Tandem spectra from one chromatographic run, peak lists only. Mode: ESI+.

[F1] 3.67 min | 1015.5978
208.066 (4)
337.249 (20)
338.258 (6)
462.266 (100)
463.265 (28)
464.271 (12)
480.277 (62)
481.282 (19)
482.252 (3)
482.278 (4)
498.215 (4)
498.289 (33)
499.284 (12)
500.270 (3)
500.298 (4)
516.298 (56)
517.302 (12)
518.291 (6)

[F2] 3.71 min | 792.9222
208.065 (5)
337.251 (26)
338.256 (6)
462.265 (100)
463.268 (30)
464.268 (8)
480.277 (59)
481.279 (16)
482.278 (6)
498.288 (35)
499.291 (11)
500.214 (11)
500.289 (4)
501.215 (4)
516.298 (36)
517.300 (11)
518.220 (4)
518.300 (3)

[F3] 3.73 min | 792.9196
208.066 (5)
319.240 (4)
337.251 (25)
338.252 (7)
462.265 (100)
463.268 (31)
464.268 (9)
480.276 (56)
481.279 (16)
482.275 (5)
498.286 (31)
499.290 (10)
500.214 (12)
500.285 (3)
516.297 (36)
517.302 (11)
518.224 (4)
518.299 (4)

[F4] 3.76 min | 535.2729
126.023 (10)
208.065 (16)
213.165 (5)
227.145 (8)
319.242 (12)
337.251 (48)
338.255 (15)
462.265 (100)
463.269 (31)
464.267 (10)
480.275 (18)
498.287 (5)
500.213 (41)
501.216 (12)
502.220 (5)
518.224 (32)
519.227 (10)
520.246 (5)

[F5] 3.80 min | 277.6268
105.072 (13)
107.088 (15)
109.108 (22)
121.105 (16)
135.122 (17)
143.085 (20)
145.101 (17)
157.104 (21)
158.106 (12)
181.983 (21)
183.119 (17)
185.132 (13)
186.143 (16)
199.991 (65)
218.002 (34)
241.000 (13)
242.004 (30)
272.984 (100)

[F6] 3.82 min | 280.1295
95.088 (16)
105.071 (28)
109.104 (30)
131.082 (20)
143.088 (23)
144.095 (39)
157.107 (18)
158.114 (27)
159.119 (24)
163.970 (17)
181.981 (26)
186.143 (21)
198.139 (21)
199.992 (100)
218.000 (50)
241.099 (16)
254.000 (33)
272.983 (95)

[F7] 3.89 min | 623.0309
269.942 (5)
289.944 (8)
290.932 (5)
331.956 (15)
351.962 (10)
353.954 (6)
373.965 (6)
393.969 (22)
413.976 (15)
415.974 (16)
455.986 (20)
457.982 (6)
475.992 (23)
477.989 (39)
540.006 (100)
541.009 (10)
558.017 (33)
623.033 (89)

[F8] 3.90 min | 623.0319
269.935 (4)
289.936 (4)
329.961 (5)
331.951 (9)
351.959 (7)
391.973 (4)
393.970 (21)
395.966 (5)
413.976 (13)
415.974 (14)
455.988 (17)
457.990 (8)
475.995 (24)
477.991 (38)
540.005 (100)
541.010 (10)
558.017 (34)
623.032 (84)

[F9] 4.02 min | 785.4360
148.006 (5)
337.251 (22)
338.256 (6)
462.266 (100)
463.267 (30)
464.266 (11)
480.276 (56)
481.282 (17)
498.286 (31)
499.291 (7)
502.258 (9)
516.298 (38)
517.301 (8)
520.268 (34)
521.269 (12)
538.278 (97)
539.286 (33)
540.278 (11)

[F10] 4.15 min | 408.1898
105.036 (73)
106.030 (3)
129.105 (4)
130.067 (47)
133.102 (4)
145.102 (4)
149.132 (3)
188.108 (100)
189.114 (13)
200.157 (2)
205.133 (5)
207.127 (2)
234.111 (3)
251.142 (18)
268.178 (2)
353.189 (4)
353.257 (4)
406.271 (4)

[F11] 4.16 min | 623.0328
269.938 (6)
289.946 (7)
290.929 (6)
331.954 (15)
351.959 (10)
393.970 (24)
395.967 (5)
413.975 (16)
415.973 (16)
455.987 (23)
457.980 (6)
475.994 (23)
477.987 (42)
478.989 (5)
540.005 (99)
541.007 (12)
558.016 (34)
623.032 (100)

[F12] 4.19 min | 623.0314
269.938 (6)
287.949 (6)
289.945 (6)
290.928 (5)
331.954 (13)
351.962 (9)
353.958 (7)
393.970 (24)
413.976 (17)
415.973 (15)
455.987 (21)
475.993 (25)
477.989 (38)
540.007 (100)
541.010 (11)
558.017 (37)
559.020 (5)
623.031 (85)

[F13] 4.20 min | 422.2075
129.105 (7)
130.067 (85)
131.069 (14)
147.112 (3)
158.063 (8)
159.118 (3)
202.123 (100)
203.127 (16)
219.150 (3)
241.132 (3)
255.213 (3)
265.153 (30)
266.160 (5)
304.164 (4)
331.174 (2)
335.206 (4)
335.235 (3)
369.241 (3)

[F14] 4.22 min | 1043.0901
462.267 (31)
463.272 (8)
480.277 (35)
481.281 (11)
498.291 (36)
499.291 (12)
514.270 (5)
516.299 (100)
517.303 (29)
518.295 (8)
520.270 (8)
532.278 (15)
538.281 (70)
539.285 (21)
540.285 (7)
1031.600 (23)
1032.602 (15)
1033.590 (7)

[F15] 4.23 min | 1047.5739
337.256 (24)
462.267 (100)
463.269 (34)
478.242 (22)
480.276 (74)
481.282 (22)
496.254 (18)
498.290 (42)
499.289 (14)
514.265 (16)
516.296 (75)
517.303 (24)
518.301 (9)
520.269 (10)
532.277 (25)
538.280 (42)
539.283 (18)
540.280 (8)

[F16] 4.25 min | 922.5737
208.065 (5)
319.238 (3)
337.190 (2)
337.252 (25)
338.257 (6)
355.267 (3)
462.266 (100)
463.269 (30)
464.268 (8)
480.278 (53)
481.278 (14)
482.275 (3)
498.289 (31)
499.292 (8)
500.293 (3)
516.299 (33)
517.301 (10)
518.302 (3)

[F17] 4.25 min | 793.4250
208.066 (8)
337.253 (25)
338.253 (9)
462.266 (100)
463.270 (28)
464.259 (7)
480.278 (48)
481.282 (16)
482.274 (4)
498.290 (25)
499.290 (9)
500.212 (11)
501.216 (4)
516.299 (31)
517.301 (8)
538.277 (9)
539.286 (4)
560.260 (8)

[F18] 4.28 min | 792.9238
208.065 (7)
337.248 (20)
338.250 (6)
355.265 (5)
462.268 (100)
463.269 (32)
464.265 (8)
480.275 (54)
481.282 (20)
482.281 (5)
498.288 (30)
499.291 (9)
500.213 (8)
516.300 (39)
517.303 (10)
518.297 (4)
538.281 (10)
560.257 (10)

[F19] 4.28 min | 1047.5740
337.252 (26)
462.266 (100)
463.270 (34)
464.270 (9)
478.244 (27)
480.277 (71)
481.282 (24)
496.253 (27)
497.259 (9)
498.287 (51)
499.296 (16)
514.263 (19)
516.298 (79)
517.302 (24)
532.275 (37)
533.283 (10)
538.279 (35)
539.284 (15)

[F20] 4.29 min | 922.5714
208.061 (3)
227.148 (2)
319.241 (2)
337.252 (19)
338.253 (7)
355.260 (2)
462.265 (100)
463.266 (28)
464.272 (8)
478.245 (3)
480.276 (51)
481.279 (13)
482.266 (6)
498.285 (25)
499.296 (8)
500.293 (3)
516.300 (27)
517.300 (8)

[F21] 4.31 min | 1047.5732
337.252 (23)
462.267 (100)
463.270 (34)
478.244 (30)
479.244 (10)
480.275 (73)
481.279 (21)
496.253 (29)
497.257 (10)
498.286 (51)
499.293 (13)
514.265 (25)
516.297 (76)
517.303 (22)
532.276 (40)
533.283 (12)
538.280 (29)
539.282 (16)

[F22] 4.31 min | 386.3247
119.088 (3)
131.088 (3)
145.103 (3)
171.115 (5)
175.111 (3)
183.115 (3)
198.190 (3)
203.145 (3)
209.134 (4)
216.150 (3)
216.198 (20)
217.207 (3)
241.196 (3)
245.153 (4)
268.183 (4)
353.235 (8)
369.242 (3)
386.325 (100)

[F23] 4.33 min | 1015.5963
337.251 (11)
410.253 (4)
446.271 (44)
447.275 (12)
462.267 (32)
463.270 (11)
464.280 (38)
465.283 (11)
480.278 (19)
481.282 (8)
482.290 (42)
483.297 (11)
498.289 (14)
500.303 (100)
501.305 (28)
502.305 (8)
516.299 (18)
517.301 (6)

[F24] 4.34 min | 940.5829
126.024 (4)
208.065 (11)
319.244 (5)
337.251 (25)
338.255 (5)
462.268 (100)
463.271 (26)
464.268 (9)
478.237 (4)
480.279 (47)
481.277 (12)
482.276 (4)
498.287 (25)
499.290 (8)
500.294 (8)
516.298 (32)
517.307 (6)
518.283 (3)

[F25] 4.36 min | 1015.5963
337.251 (14)
446.271 (49)
447.277 (16)
462.266 (37)
463.270 (11)
464.281 (43)
465.285 (14)
480.278 (23)
481.279 (8)
482.293 (49)
483.296 (14)
498.287 (15)
499.288 (4)
500.302 (100)
501.306 (28)
502.305 (10)
516.299 (17)
517.302 (7)

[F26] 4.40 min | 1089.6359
337.256 (28)
462.266 (100)
463.265 (35)
478.252 (19)
480.275 (62)
481.280 (30)
498.287 (41)
499.290 (16)
502.298 (72)
503.298 (33)
516.303 (65)
517.301 (23)
520.312 (84)
521.315 (28)
538.321 (54)
539.321 (21)
556.330 (45)
574.334 (23)

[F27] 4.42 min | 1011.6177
337.253 (29)
442.295 (45)
443.299 (15)
460.305 (41)
461.306 (10)
462.266 (100)
463.271 (25)
464.264 (9)
478.315 (34)
479.323 (10)
480.276 (59)
481.280 (20)
496.325 (81)
497.331 (27)
498.287 (40)
499.288 (10)
516.297 (49)
517.303 (14)

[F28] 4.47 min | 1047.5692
337.251 (32)
462.266 (100)
463.270 (30)
478.243 (74)
479.248 (19)
480.276 (65)
481.278 (19)
496.255 (68)
497.259 (19)
498.285 (46)
499.290 (16)
514.265 (47)
515.269 (15)
516.298 (70)
517.300 (19)
532.276 (75)
533.279 (20)
534.272 (10)

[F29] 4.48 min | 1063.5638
337.252 (21)
446.272 (20)
462.266 (100)
463.270 (32)
464.277 (22)
478.243 (12)
480.275 (65)
481.280 (21)
482.290 (23)
496.254 (12)
498.288 (40)
499.288 (15)
500.301 (36)
501.304 (11)
516.299 (60)
517.301 (19)
518.301 (9)
532.277 (9)

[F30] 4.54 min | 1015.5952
208.065 (5)
337.252 (21)
338.255 (4)
462.266 (100)
463.270 (29)
464.280 (49)
465.283 (15)
466.280 (4)
480.276 (63)
481.280 (18)
482.287 (13)
498.287 (40)
499.290 (12)
500.294 (5)
516.298 (54)
517.302 (16)
518.296 (5)
522.284 (5)

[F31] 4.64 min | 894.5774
126.024 (2)
208.063 (6)
339.270 (7)
464.281 (100)
465.285 (33)
466.282 (7)
482.292 (15)
483.293 (4)
500.301 (12)
501.307 (3)

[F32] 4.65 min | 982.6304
208.066 (3)
339.268 (4)
426.298 (11)
427.303 (4)
444.310 (7)
445.314 (3)
462.273 (3)
462.319 (5)
463.322 (2)
464.281 (100)
465.285 (30)
466.282 (9)
480.330 (9)
481.335 (3)
482.292 (18)
483.297 (6)
500.304 (17)
501.306 (5)

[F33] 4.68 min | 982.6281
208.064 (3)
337.253 (6)
339.267 (4)
426.298 (21)
427.304 (9)
444.310 (19)
445.312 (8)
462.322 (11)
463.318 (4)
464.281 (100)
465.285 (30)
466.286 (9)
480.331 (22)
481.335 (8)
482.292 (17)
483.296 (5)
500.302 (14)
501.306 (5)

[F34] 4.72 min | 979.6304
208.066 (5)
337.252 (12)
426.299 (43)
427.304 (14)
444.309 (40)
445.308 (11)
462.275 (10)
462.321 (16)
463.325 (8)
464.282 (100)
465.285 (28)
466.284 (8)
480.331 (36)
481.337 (11)
482.293 (19)
483.292 (5)
500.300 (15)
508.365 (8)

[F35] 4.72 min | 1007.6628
454.330 (35)
455.335 (13)
464.283 (31)
465.286 (12)
466.282 (7)
467.282 (4)
472.341 (31)
473.346 (10)
482.292 (5)
490.350 (40)
491.354 (13)
500.303 (7)
504.270 (5)
508.362 (100)
509.365 (28)
510.368 (6)
522.288 (11)
523.289 (4)

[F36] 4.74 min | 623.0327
125.995 (4)
287.945 (5)
289.942 (7)
331.956 (13)
333.950 (5)
351.958 (10)
393.970 (22)
413.975 (16)
415.972 (13)
455.984 (20)
457.987 (7)
475.993 (22)
477.989 (38)
478.983 (5)
540.006 (100)
541.006 (13)
558.019 (34)
623.032 (97)

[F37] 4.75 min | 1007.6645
454.333 (26)
455.336 (8)
462.267 (10)
464.283 (100)
465.286 (36)
466.282 (16)
467.287 (10)
472.338 (26)
480.276 (7)
482.292 (19)
490.351 (27)
491.359 (12)
500.305 (21)
504.275 (14)
508.365 (64)
509.366 (25)
522.289 (31)
523.299 (7)

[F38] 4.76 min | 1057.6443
379.301 (9)
462.271 (8)
464.281 (33)
465.285 (9)
500.303 (8)
502.298 (10)
504.313 (100)
505.318 (37)
506.315 (10)
520.306 (15)
521.310 (6)
522.322 (85)
523.326 (29)
524.327 (9)
540.334 (54)
541.339 (19)
558.346 (24)
559.350 (7)

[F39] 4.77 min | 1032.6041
208.064 (6)
337.252 (13)
462.266 (63)
463.270 (18)
464.282 (100)
465.284 (30)
466.280 (8)
480.278 (42)
481.281 (14)
482.290 (22)
498.289 (27)
499.289 (8)
500.302 (23)
501.305 (8)
516.299 (43)
517.304 (15)
522.287 (9)
538.273 (9)

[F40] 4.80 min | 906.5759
208.064 (3)
339.269 (6)
353.248 (2)
371.254 (3)
429.294 (2)
462.264 (4)
464.282 (100)
465.285 (28)
466.287 (6)
482.292 (14)
483.296 (3)
498.290 (2)
500.304 (9)
501.309 (4)
505.314 (2)

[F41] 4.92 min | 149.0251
111.030 (4)
111.048 (9)
121.031 (90)
122.037 (21)
149.023 (100)

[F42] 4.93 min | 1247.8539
373.272 (6)
374.276 (2)
431.275 (100)
432.279 (26)
433.281 (4)
449.286 (7)
632.415 (3)
632.916 (2)
839.565 (44)
840.570 (23)
841.572 (7)

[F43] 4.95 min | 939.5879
337.252 (9)
355.262 (98)
356.265 (27)
373.273 (95)
374.277 (26)
379.299 (19)
380.302 (6)
391.282 (10)
397.308 (34)
398.314 (9)
399.325 (5)
415.320 (100)
416.323 (31)
417.328 (8)
433.330 (11)
477.266 (16)
495.278 (19)
496.274 (5)

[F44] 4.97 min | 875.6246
255.210 (6)
257.227 (5)
337.250 (6)
355.262 (71)
356.264 (17)
367.300 (7)
373.273 (53)
374.276 (13)
385.307 (12)
391.282 (3)
413.304 (100)
414.308 (28)
415.312 (5)
431.315 (70)
432.318 (20)
433.321 (3)
449.325 (10)
450.327 (3)

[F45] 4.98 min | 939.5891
337.248 (7)
355.261 (95)
356.267 (22)
373.273 (100)
374.277 (26)
379.296 (17)
380.304 (6)
391.284 (8)
397.309 (32)
398.314 (9)
399.318 (6)
415.318 (99)
416.323 (27)
417.328 (7)
433.327 (13)
477.264 (12)
489.313 (6)
495.276 (17)

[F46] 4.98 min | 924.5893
208.066 (6)
337.253 (27)
338.252 (6)
355.261 (14)
356.265 (4)
373.271 (9)
374.277 (4)
462.266 (100)
463.269 (30)
464.268 (9)
480.277 (54)
481.282 (17)
482.276 (6)
498.287 (30)
499.291 (8)
516.298 (38)
517.300 (12)
518.300 (4)

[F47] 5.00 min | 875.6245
157.089 (4)
255.212 (5)
257.226 (4)
337.253 (6)
355.263 (69)
356.265 (18)
357.269 (4)
367.299 (6)
373.272 (53)
374.276 (14)
385.309 (9)
395.292 (5)
413.303 (100)
414.307 (28)
415.311 (5)
431.315 (65)
432.319 (20)
449.325 (10)

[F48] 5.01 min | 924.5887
208.066 (4)
337.250 (20)
338.257 (6)
355.262 (10)
356.264 (4)
373.272 (7)
462.266 (100)
463.271 (29)
464.266 (8)
480.277 (55)
481.279 (16)
482.280 (4)
498.289 (31)
499.291 (9)
516.299 (35)
517.302 (11)
518.301 (3)
519.325 (6)

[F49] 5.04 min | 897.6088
355.264 (7)
356.262 (3)
373.274 (5)
382.287 (6)
429.260 (3)
431.275 (4)
471.312 (5)
487.300 (11)
488.284 (3)
489.317 (100)
490.322 (30)
491.330 (5)

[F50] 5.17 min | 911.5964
337.250 (10)
355.263 (100)
356.265 (25)
369.312 (19)
370.314 (8)
373.273 (88)
374.270 (24)
387.330 (14)
431.269 (7)
449.270 (7)
462.268 (16)
464.282 (30)
465.277 (8)
467.279 (21)
501.319 (12)
503.332 (20)
504.341 (10)
505.322 (7)

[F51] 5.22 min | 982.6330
337.249 (28)
338.259 (10)
355.259 (8)
413.305 (10)
431.306 (9)
462.270 (100)
463.270 (47)
464.268 (12)
480.277 (52)
481.281 (22)
482.283 (8)
489.316 (16)
498.288 (52)
499.295 (9)
516.298 (51)
517.301 (25)
518.309 (9)
560.264 (12)

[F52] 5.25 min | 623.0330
289.943 (7)
331.948 (11)
351.957 (10)
353.958 (6)
393.969 (24)
395.969 (7)
413.971 (13)
415.969 (11)
455.986 (21)
457.986 (8)
475.993 (26)
477.988 (39)
478.986 (6)
540.006 (100)
541.008 (10)
558.015 (30)
559.024 (7)
623.033 (100)

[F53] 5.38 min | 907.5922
337.251 (21)
355.262 (96)
356.266 (25)
365.320 (11)
373.272 (54)
374.275 (15)
383.330 (48)
384.333 (14)
401.339 (25)
462.265 (63)
463.280 (44)
464.281 (13)
480.277 (37)
481.296 (100)
482.299 (30)
498.288 (20)
516.299 (25)
517.307 (12)

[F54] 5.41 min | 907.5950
337.252 (29)
355.262 (100)
356.266 (22)
365.320 (12)
373.272 (62)
374.275 (14)
383.330 (58)
384.332 (15)
401.340 (25)
462.266 (76)
463.282 (48)
464.282 (16)
480.280 (42)
481.294 (86)
482.304 (24)
498.290 (21)
516.298 (21)
517.308 (13)

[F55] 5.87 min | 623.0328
289.940 (7)
331.954 (17)
351.961 (7)
353.960 (5)
361.274 (5)
393.973 (21)
395.958 (5)
413.976 (16)
415.971 (12)
455.993 (13)
457.969 (6)
475.995 (23)
477.989 (35)
478.978 (5)
540.007 (100)
541.011 (13)
558.019 (24)
623.034 (81)

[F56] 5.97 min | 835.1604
346.051 (4)
355.055 (8)
364.062 (33)
365.064 (3)
373.067 (22)
374.072 (2)
509.086 (100)
509.588 (60)
510.088 (18)
510.590 (5)
511.087 (3)
512.096 (3)
518.092 (46)
518.594 (29)
519.098 (9)
519.596 (2)
529.600 (7)
530.102 (4)

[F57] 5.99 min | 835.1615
327.076 (4)
346.052 (3)
355.057 (10)
364.061 (40)
365.063 (4)
373.068 (24)
509.086 (100)
509.589 (58)
510.088 (19)
510.591 (5)
511.085 (3)
512.093 (3)
518.093 (51)
518.592 (28)
519.093 (10)
527.097 (3)
529.595 (9)
530.106 (6)

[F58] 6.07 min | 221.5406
105.068 (5)
149.025 (100)
150.030 (13)
153.069 (6)
154.938 (5)
156.967 (4)
162.094 (4)
163.150 (4)
165.091 (4)
167.036 (4)
175.120 (4)
179.954 (5)
212.963 (15)

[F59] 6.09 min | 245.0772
102.929 (34)
118.922 (16)
132.997 (18)
152.058 (27)
156.949 (13)
170.103 (11)
174.968 (11)
187.018 (12)
190.965 (26)
194.911 (18)
194.953 (75)
195.962 (13)
210.036 (10)
212.961 (46)
213.971 (30)
230.974 (100)
231.977 (13)

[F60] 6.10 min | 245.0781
102.928 (43)
120.939 (21)
121.091 (18)
124.095 (18)
133.001 (31)
138.951 (29)
152.071 (26)
156.928 (24)
156.964 (24)
182.950 (19)
187.027 (34)
190.967 (37)
194.956 (96)
205.035 (30)
212.965 (100)
213.966 (20)
219.037 (29)
230.962 (51)

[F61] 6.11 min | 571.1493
184.031 (5)
184.073 (18)
185.073 (5)
187.153 (5)
199.150 (6)
231.184 (6)
243.122 (7)
244.131 (5)
245.023 (5)
245.082 (100)
246.083 (10)
255.204 (5)
278.223 (6)
327.083 (16)
349.061 (41)
350.055 (9)
421.219 (6)
569.282 (5)

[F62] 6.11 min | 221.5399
95.052 (4)
102.931 (4)
106.049 (4)
121.032 (6)
148.984 (5)
149.025 (100)
150.029 (10)
161.061 (4)
180.098 (4)
182.059 (4)
187.036 (5)
194.958 (6)
205.979 (4)

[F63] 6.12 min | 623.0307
184.073 (7)
245.083 (9)
287.944 (7)
289.943 (9)
299.127 (25)
331.956 (12)
351.962 (14)
393.967 (24)
413.975 (14)
415.970 (17)
455.992 (25)
457.977 (7)
475.990 (24)
477.988 (37)
540.006 (100)
541.010 (10)
558.014 (35)
623.030 (89)

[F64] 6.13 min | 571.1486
104.112 (14)
126.024 (6)
184.076 (50)
205.120 (5)
219.112 (5)
231.218 (6)
245.080 (100)
246.084 (17)
247.168 (5)
248.079 (6)
258.110 (7)
327.072 (6)
348.983 (8)
349.061 (40)
390.074 (7)
488.381 (5)
551.333 (5)
569.343 (5)

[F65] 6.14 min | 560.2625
104.099 (3)
137.100 (4)
214.157 (3)
217.099 (3)
241.197 (4)
245.191 (4)
269.197 (3)
277.190 (3)
283.206 (3)
327.059 (5)
327.082 (7)
337.247 (4)
411.030 (3)
501.351 (3)
523.283 (3)
540.372 (3)
557.388 (5)
560.262 (100)

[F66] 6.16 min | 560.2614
95.053 (3)
131.085 (3)
142.934 (3)
165.078 (3)
173.105 (2)
199.135 (3)
228.171 (2)
231.065 (4)
237.142 (2)
245.061 (2)
250.189 (2)
264.268 (3)
291.223 (2)
327.076 (4)
349.064 (3)
541.321 (3)
558.348 (3)
560.261 (100)

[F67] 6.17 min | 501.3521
107.093 (3)
161.099 (3)
187.151 (3)
195.008 (3)
208.065 (5)
212.153 (5)
213.162 (4)
215.176 (3)
225.169 (3)
229.145 (3)
229.193 (3)
248.088 (4)
337.269 (3)
339.266 (4)
445.264 (4)
464.225 (3)
464.285 (6)
501.353 (100)

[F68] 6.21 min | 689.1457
184.078 (2)
327.077 (2)
349.059 (71)
349.230 (3)
350.064 (13)
363.074 (100)
364.077 (20)
365.134 (29)
366.136 (5)
381.079 (4)

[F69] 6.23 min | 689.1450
148.002 (2)
349.061 (65)
350.063 (13)
363.074 (100)
364.075 (23)
365.135 (57)
366.141 (9)
367.077 (3)
381.092 (3)
404.102 (3)
687.367 (2)

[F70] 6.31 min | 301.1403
114.129 (3)
147.032 (3)
149.052 (6)
160.993 (3)
167.058 (2)
169.029 (3)
173.987 (2)
197.018 (2)
215.020 (5)
242.004 (3)
245.077 (4)
246.081 (6)
253.076 (3)
271.082 (22)
272.078 (3)
282.266 (2)
299.065 (3)
301.138 (100)

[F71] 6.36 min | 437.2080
149.025 (11)
195.013 (32)
204.021 (18)
223.044 (11)
241.002 (29)
259.014 (14)
261.043 (10)
271.084 (23)
279.055 (13)
283.085 (16)
297.064 (100)
298.069 (17)
315.073 (43)
353.123 (35)
371.008 (18)
389.020 (11)
409.188 (35)
427.068 (18)

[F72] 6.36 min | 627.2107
301.140 (100)
302.143 (17)
349.059 (16)
350.063 (3)

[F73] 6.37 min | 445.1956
105.036 (28)
149.026 (60)
212.990 (23)
228.982 (34)
238.963 (37)
271.047 (16)
295.031 (31)
317.009 (18)
324.960 (18)
324.977 (25)
342.988 (31)
343.990 (19)
351.087 (100)
381.042 (19)
386.981 (41)
401.056 (17)
411.128 (18)
413.030 (77)

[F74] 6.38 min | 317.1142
149.055 (16)
167.062 (9)
199.022 (9)
215.026 (29)
217.058 (13)
235.063 (12)
241.006 (28)
242.011 (7)
253.073 (15)
259.009 (12)
271.086 (100)
272.089 (12)
279.050 (8)
283.084 (10)
297.013 (7)
297.065 (48)
298.070 (10)
315.072 (20)

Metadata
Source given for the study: animalia
Instrument: maXis
Preparation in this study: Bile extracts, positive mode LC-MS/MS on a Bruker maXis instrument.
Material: bile
Method: positive mode LC-MS/MS, maXis
Study: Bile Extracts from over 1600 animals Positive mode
